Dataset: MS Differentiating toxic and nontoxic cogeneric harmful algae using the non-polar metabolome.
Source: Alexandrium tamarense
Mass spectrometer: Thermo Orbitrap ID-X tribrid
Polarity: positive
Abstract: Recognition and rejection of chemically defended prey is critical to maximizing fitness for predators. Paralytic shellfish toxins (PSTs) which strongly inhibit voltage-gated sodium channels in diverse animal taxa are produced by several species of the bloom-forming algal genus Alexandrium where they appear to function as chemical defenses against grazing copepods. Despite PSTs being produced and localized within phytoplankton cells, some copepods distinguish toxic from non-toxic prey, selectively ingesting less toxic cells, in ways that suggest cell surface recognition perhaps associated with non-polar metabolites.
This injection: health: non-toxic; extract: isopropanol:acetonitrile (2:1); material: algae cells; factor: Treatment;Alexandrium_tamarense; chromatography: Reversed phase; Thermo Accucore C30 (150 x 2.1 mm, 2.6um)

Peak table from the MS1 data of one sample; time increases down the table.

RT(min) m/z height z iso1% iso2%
7.69 1647.356 5.9e5 1 61 -
7.69 777.604 4.5e5 1 55 -
7.69 1540.437 4.2e5 1 102 -
7.69 1137.809 4.1e5 1 112 -
7.69 1158.870 3.7e5 - - -
7.69 1827.190 3.5e5 1 142 63
7.69 844.739 1.5e6 - - -
7.69 845.743 1.3e6 1 40 -
7.69 1641.397 9.9e5 1 85 -
7.69 1525.421 9.0e5 1 136 -
7.69 1673.371 6.3e5 - - -
7.69 890.781 4.9e5 - - -
7.69 858.755 4.1e5 - - -
7.69 1622.344 3.9e5 - - -
7.70 1697.053 1.6e6 1 113 76
7.70 1546.109 7.5e5 1 72 -
7.70 1473.185 7.5e5 - - -
7.70 1615.382 7.4e5 1 93 47
7.71 896.771 3.3e6 1 62 -
7.71 1667.413 1.1e6 1 98 104
7.71 1743.444 9.7e5 1 158 105
7.71 949.726 7.7e5 - - -
7.71 872.771 5.4e5 1 80 -
7.72 1717.429 2.0e6 1 96 -
7.72 960.802 1.0e6 1 79 -
7.72 1767.444 1.0e6 1 142 -
7.72 1793.460 8.0e5 1 130 -
7.72 1694.429 7.3e5 1 59 -
7.72 1775.419 6.7e5 1 95 -
7.73 1028.864 2.5e6 - - -
7.73 854.724 1.5e6 1 63 -
7.73 805.711 1.4e6 - - -
7.73 960.785 1.4e6 - - -
7.73 939.684 1.1e6 - - -
7.73 1110.870 1.1e6 - - -
7.73 1010.817 8.4e5 - - -
7.73 573.488 7.9e5 - - -
7.73 925.805 7.6e5 - - -
7.73 940.796 7.3e5 - - -
7.73 1851.242 4.7e5 - - -
